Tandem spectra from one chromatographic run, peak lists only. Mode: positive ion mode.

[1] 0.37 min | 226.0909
109.050 <0.012>,
110.033 <0.097>,
122.036 <0.011>,
128.044 <0.011>,
134.045 <0.012>,
135.028 <0.383>,
136.031 <0.020>,
152.054 <1.000>,
153.038 <0.187>

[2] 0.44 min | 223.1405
110.032 <0.049>,
123.091 <0.066>,
135.028 <0.418>,
152.054 <1.000>,
153.036 <0.122>

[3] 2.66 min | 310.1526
132.078 <0.035>,
170.057 <0.023>,
184.070 <0.024>,
186.089 <1.000>,
187.091 <0.087>,
198.090 <0.112>,
199.095 <0.022>,
200.104 <0.799>,
201.109 <0.064>,
228.100 <0.118>,
310.154 <0.283>

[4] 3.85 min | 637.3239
180.096 <0.029>,
343.165 <0.379>,
344.170 <1.000>,
345.174 <0.218>,
346.189 <0.029>,
469.255 <0.233>,
470.261 <0.087>,
510.219 <0.082>,
512.233 <0.154>,
513.238 <0.040>,
633.838 <0.049>,
637.321 <0.539>

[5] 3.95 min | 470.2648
83.085 <0.028>,
126.089 <0.073>,
156.074 <0.017>,
166.085 <0.098>,
180.101 <0.027>,
194.079 <0.035>,
272.151 <0.022>,
285.159 <0.046>,
286.160 <0.019>,
301.152 <0.021>,
303.165 <0.022>,
327.167 <0.014>,
330.156 <0.021>,
344.172 <0.131>,
345.179 <1.000>,
346.182 <0.223>,
347.183 <0.046>,
468.312 <0.014>,
470.265 <0.573>

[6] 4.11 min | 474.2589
126.091 <0.053>,
180.099 <1.000>,
181.103 <0.139>,
287.139 <0.058>,
347.158 <0.144>,
348.163 <0.049>,
412.232 <0.045>,
472.243 <0.049>

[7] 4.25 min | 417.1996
178.085 <0.051>,
204.100 <0.068>,
219.087 <0.100>,
221.100 <0.077>,
232.093 <0.356>,
233.093 <0.057>,
246.107 <0.059>,
274.107 <0.130>,
292.116 <1.000>,
293.122 <0.158>,
417.200 <0.111>

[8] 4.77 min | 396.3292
147.113 <0.040>,
161.096 <0.039>,
245.190 <0.044>,
359.265 <0.040>,
396.324 <1.000>

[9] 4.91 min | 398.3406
396.318 <0.020>,
398.340 <1.000>

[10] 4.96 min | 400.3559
398.339 <0.359>,
400.355 <1.000>

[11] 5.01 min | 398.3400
115.958 <0.045>,
398.340 <1.000>

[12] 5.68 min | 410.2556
105.067 <0.805>,
355.263 <1.000>,
373.275 <0.594>

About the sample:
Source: Homo sapiens
Acquired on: impact
Clinical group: Crohn's disease
Material: feces
Treatment: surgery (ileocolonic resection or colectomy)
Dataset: SEED Grants - IBD Fecal
Tags: GNPS, IBD, Fecal, Metabolomics
Accession: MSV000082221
